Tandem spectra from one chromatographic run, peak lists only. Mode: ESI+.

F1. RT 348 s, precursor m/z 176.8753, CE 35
vs 50-100%: 173.5464 176.8759 | s 20-50%: 50.5165 51.6969 53.8441 55.5876 65.5036 86.7079 94.3507 104.5900

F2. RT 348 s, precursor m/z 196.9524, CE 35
vs 50-100%: 57.8233 60.8407 76.1369 105.4971 111.8633 128.7754 140.4566 163.9219 170.0662

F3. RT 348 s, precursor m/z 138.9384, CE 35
vs 50-100%: 69.0339 94.9298 121.0400

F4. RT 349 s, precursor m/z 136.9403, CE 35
vs 50-100%: 81.0701 82.0697 82.9146 91.1084 99.0315 119.0357

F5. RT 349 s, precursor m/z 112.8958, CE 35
vs 50-100%: 112.8962 | s 20-50%: 50.6486 55.3773 62.5025 62.6838 64.6478 71.1495 71.3028 74.8919 92.6398 93.5033 98.6609 99.6779

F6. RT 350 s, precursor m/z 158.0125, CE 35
vs 50-100%: 58.0654 70.0654 | s 20-50%: 50.9956 64.0899 64.9760

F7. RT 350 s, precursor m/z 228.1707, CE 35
vs 50-100%: 100.0761 112.8961 228.1713 | s 20-50%: 67.9054 129.1028

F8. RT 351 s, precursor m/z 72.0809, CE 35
vs 50-100%: 72.0812 | m 5-20%: 50.8889 51.3736 58.6697 63.2892 69.2668

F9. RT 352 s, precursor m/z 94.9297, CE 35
vs 50-100%: 50.1163 60.8272 78.3474

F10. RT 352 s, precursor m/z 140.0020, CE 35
vs 50-100%: 52.3577 61.6098 69.0337 70.5154 76.3479 79.1274 91.1493 96.7548 97.2837 106.8403 113.1499

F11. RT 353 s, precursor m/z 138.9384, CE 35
vs 50-100%: 69.0338 81.0451 121.0400 | s 20-50%: 52.0508 55.9504 62.0911

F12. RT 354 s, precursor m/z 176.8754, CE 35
vs 50-100%: 176.8760 | s 20-50%: 79.9189 83.0402 105.9149 118.0866

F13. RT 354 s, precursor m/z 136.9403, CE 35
vs 50-100%: 81.0701 95.0860 101.0709 119.0358

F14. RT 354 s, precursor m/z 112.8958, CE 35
vs 50-100%: 72.0811 112.8960 | s 20-50%: 51.0330

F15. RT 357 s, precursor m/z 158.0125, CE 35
vs 50-100%: 70.0654 91.8834

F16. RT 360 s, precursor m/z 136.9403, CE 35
vs 50-100%: 119.0356 | s 20-50%: 94.0402 113.9104

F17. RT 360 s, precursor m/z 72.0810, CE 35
vs 50-100%: 72.0812 | w 0-5%: 56.7848 67.1986

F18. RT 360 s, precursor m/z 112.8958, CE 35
vs 50-100%: 72.0810 112.8960 | s 20-50%: 66.0296

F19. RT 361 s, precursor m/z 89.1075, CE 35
vs 50-100%: 72.0812

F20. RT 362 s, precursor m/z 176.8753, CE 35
vs 50-100%: 136.0621 176.8761 | s 20-50%: 51.6472 66.6342 71.8649 72.2889 79.2411 114.5054 122.6187 135.3226 145.8600

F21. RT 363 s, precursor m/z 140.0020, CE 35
vs 50-100%: 52.4289 62.4182 69.0337 72.6434 72.6457 82.4195 116.2357 121.8182

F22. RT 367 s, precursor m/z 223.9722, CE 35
vs 50-100%: 50.5720 54.7932 56.5294 62.1213 66.7579 67.3888 72.8616 78.2287 78.2361 83.8445 98.9755 139.5019 150.8322 223.9715

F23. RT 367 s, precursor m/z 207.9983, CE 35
vs 50-100%: 61.9696 74.0603 121.0685 149.0604

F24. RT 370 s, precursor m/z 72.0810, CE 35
vs 50-100%: 72.0812 | w 0-5%: 57.1286 57.4621 66.8144

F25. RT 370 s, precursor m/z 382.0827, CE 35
vs 50-100%: 382.0851 | s 20-50%: 110.0718 | m 5-20%: 53.0752 70.0655 129.0670 191.9126 223.0943 245.0543 247.9706 326.4067 361.9428 370.2228

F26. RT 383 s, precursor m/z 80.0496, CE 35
vs 50-100%: 80.0499 | m 5-20%: 53.0390

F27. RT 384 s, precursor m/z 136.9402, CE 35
vs 50-100%: 119.0356 | s 20-50%: 66.0814 76.0559 81.0703 94.0404

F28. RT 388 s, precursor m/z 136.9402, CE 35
vs 50-100%: 81.0702 110.0354 119.0357

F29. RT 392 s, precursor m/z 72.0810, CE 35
vs 50-100%: 72.0812 | w 0-5%: 50.2277 56.3261 62.3409 65.5445

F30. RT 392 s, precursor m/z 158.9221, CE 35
vs 50-100%: 58.1493 60.8089 61.5811 68.7600 70.0654 72.0559 97.3526 108.6058 130.4299 | s 20-50%: 55.4433 97.7068 102.3426

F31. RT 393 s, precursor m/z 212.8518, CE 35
vs 50-100%: 212.8526 | s 20-50%: 92.7114 156.2034 | m 5-20%: 59.3439 62.8416 70.2230 94.9298 173.3069 177.5333

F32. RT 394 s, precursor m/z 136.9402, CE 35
vs 50-100%: 81.0702 119.0356 | s 20-50%: 64.0962 75.9886 84.0337 84.1043

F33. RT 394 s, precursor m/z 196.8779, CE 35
vs 50-100%: 55.8664 63.1827 65.7000 79.6897 88.5931 103.6242 107.8714 114.7624 140.9403 196.8786

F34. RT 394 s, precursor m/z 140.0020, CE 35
vs 50-100%: 64.9288 98.9845 129.8840

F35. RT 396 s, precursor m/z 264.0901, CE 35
vs 50-100%: 59.0495 61.0109 246.0800 264.0908 | s 20-50%: 54.0698 72.0446 85.1015

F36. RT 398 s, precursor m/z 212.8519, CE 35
vs 50-100%: 212.8526 | s 20-50%: 94.9300 129.1385 | m 5-20%: 75.9003 76.0428 101.0350 103.9924 113.9567 126.0749

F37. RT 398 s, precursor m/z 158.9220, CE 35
vs 50-100%: 56.0007 56.7968 57.1583 59.5654 83.7050

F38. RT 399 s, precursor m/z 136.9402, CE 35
vs 50-100%: 64.8928 64.9468 81.0702 119.0358 | s 20-50%: 64.9277 94.0657 131.1709 135.0568

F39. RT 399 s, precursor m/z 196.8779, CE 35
vs 50-100%: 196.8785 | s 20-50%: 60.9184 71.1052 82.9656

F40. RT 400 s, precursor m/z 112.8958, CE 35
vs 50-100%: 72.0809 | s 20-50%: 64.9561 71.0067 95.9104

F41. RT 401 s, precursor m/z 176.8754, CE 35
vs 50-100%: 176.8758 | s 20-50%: 57.0704 70.0654 121.1535 | m 5-20%: 73.0481

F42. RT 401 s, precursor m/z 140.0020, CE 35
vs 50-100%: 57.0392 64.0973 69.0336 111.8851

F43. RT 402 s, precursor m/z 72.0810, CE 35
vs 50-100%: 72.0812 | w 0-5%: 51.1663 53.6229 55.0061 57.1262 59.2212 61.7600 65.0008

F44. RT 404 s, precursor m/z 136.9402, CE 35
vs 50-100%: 81.0702 119.0356 130.1387

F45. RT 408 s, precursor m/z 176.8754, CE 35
vs 50-100%: 176.8762 | s 20-50%: 57.7213 106.2987 173.5358 | m 5-20%: 81.1670 111.4563 124.3675 140.2303

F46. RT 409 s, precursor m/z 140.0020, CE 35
vs 50-100%: 50.6447 60.0478 69.0338 73.1475 75.6157 76.4881 108.0768

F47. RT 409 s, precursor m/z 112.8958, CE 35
vs 50-100%: 72.0811 | s 20-50%: 104.9100 112.8962

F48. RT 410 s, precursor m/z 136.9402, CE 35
vs 50-100%: 95.0860 106.8962 119.0357 120.0067

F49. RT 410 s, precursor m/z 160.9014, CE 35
vs 50-100%: 84.0811 | s 20-50%: 64.8563 76.9150 77.5112 80.7625 115.7273 160.9019

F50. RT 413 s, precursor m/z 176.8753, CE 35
vs 50-100%: 176.8758 | m 5-20%: 62.9737 71.9984 109.0573

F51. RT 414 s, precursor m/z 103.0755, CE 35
vs 50-100%: 51.1133 58.5244 58.9312 62.2104 74.9281 79.8319 86.0967

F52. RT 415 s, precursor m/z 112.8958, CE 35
vs 50-100%: 72.0811 | s 20-50%: 52.8284 53.6991 81.7193 82.4183 87.4094 90.1227 93.7194 106.2336 107.3770

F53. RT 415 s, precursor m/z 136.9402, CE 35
vs 50-100%: 81.0703 119.0357 | s 20-50%: 62.0915 78.1038 82.0405

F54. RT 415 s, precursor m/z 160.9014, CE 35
vs 50-100%: 76.7254 96.1448 144.2538 160.9017 | s 20-50%: 53.1314 54.0744 62.7257 70.8120 82.9230

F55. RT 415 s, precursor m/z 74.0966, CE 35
vs 50-100%: 74.0967 | s 20-50%: 60.8852

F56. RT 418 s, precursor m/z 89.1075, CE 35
vs 50-100%: 72.0813

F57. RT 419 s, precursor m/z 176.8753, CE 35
vs 50-100%: 176.8758 | m 5-20%: 81.9205 103.1249 128.0746

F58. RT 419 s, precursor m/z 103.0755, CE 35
vs 50-100%: 86.0604 86.0968 | s 20-50%: 60.0447 61.0287

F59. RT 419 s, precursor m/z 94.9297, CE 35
vs 50-100%: 94.9299 | s 20-50%: 52.6785 52.6805 70.2515 71.5526 79.5312 81.1891

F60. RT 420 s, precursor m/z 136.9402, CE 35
vs 50-100%: 92.0248 94.9450 96.0886 119.0356

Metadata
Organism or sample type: Vibrio cholerae
Acquired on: Thermo Fusion Orbitrap
Study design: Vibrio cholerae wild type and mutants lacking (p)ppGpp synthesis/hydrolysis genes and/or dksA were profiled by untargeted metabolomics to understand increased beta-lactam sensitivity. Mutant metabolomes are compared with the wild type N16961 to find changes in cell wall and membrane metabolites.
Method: hilic pos
Material: bacterial cells
Strain: N16961 background
Sample: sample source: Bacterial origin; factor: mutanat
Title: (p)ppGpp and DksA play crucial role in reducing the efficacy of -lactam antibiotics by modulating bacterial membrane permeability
